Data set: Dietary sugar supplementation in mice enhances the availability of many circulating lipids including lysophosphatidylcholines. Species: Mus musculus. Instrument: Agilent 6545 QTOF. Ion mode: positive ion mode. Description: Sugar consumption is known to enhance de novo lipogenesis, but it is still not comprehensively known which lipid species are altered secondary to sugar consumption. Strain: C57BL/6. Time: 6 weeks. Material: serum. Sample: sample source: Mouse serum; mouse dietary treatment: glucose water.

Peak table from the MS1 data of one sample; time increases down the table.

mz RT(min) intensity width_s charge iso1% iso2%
672.4 19.90 2.7e2 3 - - -
684.2 19.91 8.6e2 6 - - -
659.5 19.92 1.3e3 4 1 58 -
339.3 19.92 1.1e3 6 - - -
620.6 19.92 7.4e2 6 - - -
528.4 19.92 4.9e2 77 - - -
159.0 19.92 3.1e2 4 - - -
603.5 19.93 7.3e2 5 - - -
832.7 19.93 7.0e2 5 - - -
220.9 19.94 4.2e2 27 - - -
711.5 19.95 3.7e2 4 - - -
616.6 19.96 3.5e2 5 - - -
594.6 19.98 2.8e2 4 - - -
599.4 19.99 5.0e2 6 - - -
440.4 19.99 2.9e2 10 - - -
205.1 20.00 1.5e3 6 1 23 -
801.7 20.00 6.0e2 9 1 69 -
704.5 20.00 3.7e2 25 - - -
575.5 20.01 1.4e3 7 1 41 -
618.6 20.01 8.6e2 7 1 38 -
632.6 20.01 4.5e2 5 - - -
832.7 20.01 4.4e2 7 - - -
402.4 20.01 4.0e2 5 - - -
590.5 20.01 3.9e2 4 - - -
604.6 20.01 4.9e2 9 - - -
664.5 20.01 4.1e2 16 - - -
150.1 20.02 9.1e2 6 - - -
736.6 20.02 7.0e2 5 1 49 -
515.4 20.06 2.5e2 5 - - -
369.4 20.06 1.3e3 10 1 32 -
529.5 20.07 5.3e2 5 - - -
563.4 20.08 1.3e3 7 1 41 -
484.4 20.08 4.4e2 41 - - -
748.5 20.08 4.0e2 10 - - -
716.4 20.08 3.5e2 18 - - -
646.6 20.09 3.5e2 5 - - -
558.5 20.10 5.4e2 7 - - -
628.6 20.10 4.2e2 5 - - -
668.6 20.11 8.1e2 5 1 39 -
283.3 20.11 7.3e2 25 - - -
642.6 20.15 2.9e2 7 - - -
216.9 20.16 4.3e2 11 - - -
685.4 20.22 2.6e2 2 - - -
798.7 20.23 1.6e3 7 1 58 -
836.6 20.23 3.7e2 3 - - -
716.4 20.25 3.1e2 3 - - -
220.9 20.29 5.1e2 35 - - -
725.5 20.29 3.7e2 5 - - -
440.4 20.32 2.9e2 4 - - -
716.4 20.33 3.5e2 7 - - -
748.5 20.34 3.2e2 2 - - -
685.4 20.35 2.7e2 5 - - -
688.6 20.37 4.6e2 8 - - -
484.4 20.39 4.0e2 20 - - -
551.4 20.39 3.0e2 2 - - -
1079.9 20.40 7.4e2 4 1 87 -
769.6 20.40 4.9e2 6 - - -
221.1 20.40 3.0e2 3 - - -
531.5 20.41 5.1e2 5 - - -
766.6 20.41 2.7e2 5 - - -
816.7 20.42 5.1e2 7 - - -
656.6 20.43 3.2e2 4 - - -
766.7 20.43 3.2e2 3 - - -
242.9 20.45 2.7e2 3 - - -
680.7 20.45 1.2e3 6 1 51 -
615.6 20.45 8.5e2 6 1 59 -
771.6 20.45 5.6e2 8 - - -
594.6 20.45 4.4e2 5 - - -
694.7 20.46 6.2e2 6 1 55 -
815.7 20.47 7.6e2 9 - - -
593.6 20.48 8.2e2 7 - - -
216.9 20.48 3.9e2 15 - - -
617.5 20.49 5.4e2 5 - - -
837.7 20.49 3.6e2 9 - - -
677.5 20.50 6.1e2 11 - - -
687.5 20.57 4.2e2 5 - - -
666.6 20.58 7.4e2 5 - - -
663.5 20.58 3.6e2 22 - - -
216.9 20.60 3.8e2 3 - - -
766.5 20.60 2.5e2 3 - - -
615.6 20.61 3.4e2 3 - - -
619.5 20.64 1.6e3 5 - - -
593.5 20.64 6.5e2 6 1 50 -
850.7 20.64 4.6e2 5 - - -
283.3 20.64 8.1e2 14 - - -
614.6 20.64 4.1e2 4 - - -
902.7 20.64 4.0e2 4 - - -
579.5 20.64 3.9e2 2 - - -
658.6 20.65 5.8e2 5 1 47 -
899.8 20.65 5.1e2 4 - - -
704.5 20.65 4.7e2 97 - - -
620.5 20.66 6.0e2 6 - - -
369.4 20.67 7.0e2 9 - - -
794.7 20.67 4.2e2 5 - - -
802.6 20.69 1.1e3 6 1 59 -
752.6 20.69 5.4e2 12 - - -
824.6 20.70 6.1e2 5 - - -
640.6 20.72 3.1e2 2 - - -
792.6 20.73 5.3e2 6 - - -
216.9 20.73 3.8e2 8 - - -
283.3 20.75 8.0e2 7 - - -
242.9 20.75 3.6e2 3 - - -
785.2 20.76 3.2e2 3 - - -
892.5 20.77 3.5e2 37 - - -
722.6 20.79 3.7e2 5 - - -
749.8 20.82 1.3e3 5 1 57 -
692.7 20.82 3.5e2 4 - - -
686.6 20.84 7.3e2 6 1 64 -
792.7 20.84 4.1e2 8 1 76 -
936.6 20.84 2.5e2 5 - - -
283.3 20.85 8.1e2 9 - - -
722.6 20.85 4.3e2 4 - - -
709.7 20.86 8.0e2 5 1 50 -
622.6 20.87 1.5e3 5 1 47 -
727.6 20.87 1.0e3 6 1 54 -
604.6 20.87 6.2e2 6 - - -
723.7 20.88 3.8e2 4 - - -
782.7 20.90 2.7e2 3 - - -
727.6 20.91 7.8e2 4 - - -
699.6 20.91 3.7e2 6 - - -
768.7 20.93 5.9e2 9 1 64 -
760.5 20.93 5.5e2 71 - - -
624.6 20.93 4.9e2 19 - - -
663.5 20.93 3.2e2 9 - - -
703.6 20.94 1.2e3 9 1 54 -
698.6 20.94 7.2e2 9 - - -
338.3 20.94 5.3e2 38 - - -
242.9 20.99 3.5e2 4 - - -
576.5 21.01 6.3e2 5 1 53 -
440.4 21.01 2.6e2 4 - - -
512.5 21.02 4.0e2 10 - - -
484.4 21.03 4.3e2 67 - - -
749.5 21.06 3.7e2 5 - - -
284.3 21.07 2.3e2 3 - - -
629.5 21.08 3.1e2 3 - - -
722.5 21.08 6.1e2 18 - - -
672.5 21.08 3.9e2 6 - - -
727.5 21.09 9.8e2 12 - - -
752.6 21.09 5.5e2 10 - - -
650.6 21.10 4.4e2 5 - - -
705.5 21.11 9.7e2 13 - - -
283.3 21.11 7.8e2 43 - - -
744.5 21.11 3.2e2 13 - - -
673.6 21.12 3.4e2 3 - - -
820.6 21.13 3.1e2 2 - - -
706.5 21.13 5.1e2 15 - - -
672.6 21.14 7.2e2 4 - - -
820.6 21.14 4.3e2 3 - - -
892.5 21.15 3.3e2 11 - - -
646.6 21.15 3.0e2 3 - - -
766.6 21.18 5.4e2 8 - - -
657.5 21.18 3.9e2 3 - - -
936.6 21.18 3.0e2 5 - - -
220.9 21.19 3.7e2 2 - - -
216.9 21.20 4.5e2 24 - - -
743.5 21.20 3.2e2 4 - - -
792.7 21.21 6.4e2 10 1 64 -
748.5 21.21 3.4e2 18 - - -
744.6 21.23 9.4e2 4 1 53 -
722.6 21.23 4.3e2 7 - - -
749.5 21.23 1.4e3 6 - - -
814.7 21.23 3.4e2 2 - - -
618.6 21.24 6.0e2 6 - - -
765.6 21.25 5.9e2 33 - - -
737.8 21.25 3.8e2 3 - - -
806.7 21.25 3.7e2 5 - - -
636.6 21.27 1.1e3 5 1 51 -
723.7 21.27 6.9e2 4 1 66 -
820.6 21.27 5.1e2 6 - - -
663.5 21.28 3.3e2 13 - - -
780.7 21.31 8.5e2 7 1 68 -
701.5 21.32 1.4e3 6 1 52 -
768.7 21.32 1.1e3 7 1 51 -
782.7 21.32 5.2e2 12 - - -
698.6 21.32 5.2e2 6 1 48 -
370.4 21.32 3.8e2 7 - - -
705.6 21.32 7.3e2 5 - - -
293.2 21.32 6.7e2 5 - - -
369.4 21.34 1.1e3 11 - - -
284.3 21.34 3.9e2 14 - - -
704.6 21.35 9.7e2 8 - - -
820.6 21.36 6.5e2 5 1 57 -
429.4 21.37 3.7e2 3 - - -
892.5 21.39 3.7e2 42 - - -
220.9 21.40 3.8e2 8 - - -
647.6 21.42 9.4e2 5 1 51 -
515.4 21.42 3.1e2 3 - - -
749.5 21.42 2.5e2 7 - - -
530.5 21.43 5.0e2 6 - - -
722.5 21.43 2.8e2 3 - - -
641.5 21.45 1.2e3 5 1 28 -
288.9 21.45 5.0e2 74 - - -
657.5 21.45 3.9e2 5 - - -
663.5 21.45 3.3e2 8 - - -
529.5 21.46 1.4e3 5 - - -
642.5 21.46 7.4e2 5 - - -
216.9 21.49 4.3e2 19 - - -
220.9 21.51 2.8e2 6 - - -
671.5 21.54 5.7e2 8 1 64 -
672.5 21.55 3.0e2 3 - - -
